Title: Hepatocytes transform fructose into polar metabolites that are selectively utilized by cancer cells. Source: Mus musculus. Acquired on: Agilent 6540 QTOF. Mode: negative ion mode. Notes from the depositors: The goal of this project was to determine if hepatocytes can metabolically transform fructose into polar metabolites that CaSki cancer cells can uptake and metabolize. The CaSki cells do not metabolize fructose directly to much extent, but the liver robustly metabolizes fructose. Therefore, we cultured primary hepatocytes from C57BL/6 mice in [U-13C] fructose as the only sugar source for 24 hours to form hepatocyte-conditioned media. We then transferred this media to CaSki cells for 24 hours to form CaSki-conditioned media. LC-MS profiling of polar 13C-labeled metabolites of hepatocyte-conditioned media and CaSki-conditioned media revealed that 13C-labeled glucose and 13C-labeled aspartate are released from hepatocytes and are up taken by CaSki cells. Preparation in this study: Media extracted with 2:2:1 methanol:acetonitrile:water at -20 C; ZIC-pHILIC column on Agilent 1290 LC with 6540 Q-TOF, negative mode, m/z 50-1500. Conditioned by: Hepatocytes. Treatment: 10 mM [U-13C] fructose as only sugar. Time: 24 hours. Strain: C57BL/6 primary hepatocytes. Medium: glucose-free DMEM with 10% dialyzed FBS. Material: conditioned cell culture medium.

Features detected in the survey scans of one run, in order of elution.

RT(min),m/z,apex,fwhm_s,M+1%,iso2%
0.13,1001.669,5.6e2,10,-,-
0.15,1037.667,9.2e2,25,-,-
0.15,767.753,6.1e2,12,-,-
0.16,280.984,8.0e2,8,-,-
0.18,350.876,1.3e3,9,-,-
0.18,272.025,7.7e2,8,-,-
0.18,1213.282,6.6e2,6,-,-
0.20,124.001,1.6e3,12,-,-
0.20,754.085,1.1e3,39,-,-
0.20,185.975,1.0e3,37,-,-
0.20,1191.266,8.3e2,13,-,-
0.20,1050.316,6.6e2,12,-,-
0.20,237.127,6.4e2,22,-,-
0.20,1076.667,5.9e2,6,-,-
0.23,401.375,1.6e3,12,-,-
0.23,325.187,8.0e2,12,-,-
0.23,1143.119,7.4e2,13,-,-
0.23,739.259,7.3e2,4,-,-
0.23,909.042,5.6e2,11,-,-
0.25,172.964,8.0e2,10,-,-
0.25,1222.609,6.5e2,11,-,-
0.25,993.671,5.6e2,7,-,-
0.26,1001.337,1.4e3,47,-,-
0.26,378.890,1.4e3,41,-,-
0.26,767.423,8.8e2,13,-,-
0.26,772.751,7.9e2,17,-,-
0.26,80.014,7.2e2,14,-,-
0.26,330.899,7.2e2,11,-,-
0.26,1014.985,6.5e2,13,-,-
0.26,932.704,6.1e2,5,-,-
0.28,480.855,8.6e2,26,-,-
0.28,825.394,6.2e2,10,-,-
0.28,1037.315,6.1e2,14,-,-
0.28,147.967,6.0e2,9,-,-
0.30,897.708,1.9e3,57,32,-
0.30,116.957,1.8e3,9,-,-
0.30,356.905,1.3e3,16,-,-
0.30,1196.600,8.2e2,13,-,-
0.30,1090.153,7.8e2,11,-,-
0.30,878.715,7.7e2,19,-,-
0.30,683.437,7.6e2,15,-,-
0.31,767.413,9.3e2,42,-,-
0.31,628.775,7.3e2,19,-,-
0.31,845.222,6.1e2,16,-,-
0.31,330.908,5.6e2,11,-,-
0.33,802.744,1.6e3,51,-,-
0.33,803.069,6.1e2,13,-,-
0.35,441.869,1.7e3,48,-,-
0.35,931.024,1.1e3,15,-,-
0.35,878.201,7.0e2,7,-,-
0.35,931.195,6.9e2,9,-,-
0.36,230.983,9.6e2,17,-,-
0.36,864.716,9.4e2,15,-,-
0.36,1085.322,9.3e2,23,-,-
0.36,966.346,7.7e2,28,-,-
0.36,895.706,6.6e2,25,-,-
0.36,241.220,6.2e2,8,-,-
0.36,143.108,6.0e2,7,-,-
0.36,951.187,5.9e2,8,-,-
0.36,932.695,5.7e2,9,-,-
0.38,732.095,1.1e3,18,-,-
0.38,453.853,1.0e3,16,-,-
0.38,227.203,8.8e2,14,-,-
0.38,1155.969,7.5e2,8,-,-
0.38,490.970,7.0e2,12,-,-
0.38,131.971,6.7e2,5,-,-
0.38,180.990,6.2e2,9,-,-
0.38,825.381,5.9e2,11,-,-
0.38,1213.273,5.8e2,11,-,-
0.40,401.367,1.4e3,26,-,-
0.40,124.974,8.6e2,9,-,-
0.40,825.233,7.6e2,9,-,-
0.40,746.752,6.4e2,6,-,-
0.40,194.870,6.3e2,7,-,-
0.41,230.937,1.4e3,14,-,-
0.41,1155.946,6.8e2,20,-,-
0.43,368.391,9.5e2,14,-,-
0.43,825.045,8.2e2,16,-,-
0.43,984.670,7.8e2,27,-,-
0.43,1222.592,5.9e2,15,-,-
0.45,123.998,1.6e3,7,-,-
0.45,931.357,7.3e2,31,-,-
0.45,826.742,6.9e2,6,-,-
0.45,1275.072,6.2e2,26,-,-
0.46,547.827,7.6e2,8,-,-
0.46,613.298,6.4e2,8,-,-
0.46,339.202,6.2e2,7,-,-
0.46,526.827,6.1e2,17,-,-
0.48,346.875,1.2e3,64,-,-
0.48,673.768,7.3e2,30,-,-
0.48,312.012,7.0e2,9,-,-
0.48,58.031,6.2e2,45,-,-
0.48,949.342,6.0e2,7,-,-
0.50,214.834,9.1e2,12,-,-
0.50,124.972,6.6e2,5,-,-
0.50,1014.996,6.5e2,12,-,-
0.50,121.997,6.4e2,16,-,-
0.51,944.015,1.3e3,12,-,-
0.51,1191.277,8.8e2,21,-,-
0.51,732.100,8.3e2,7,-,-
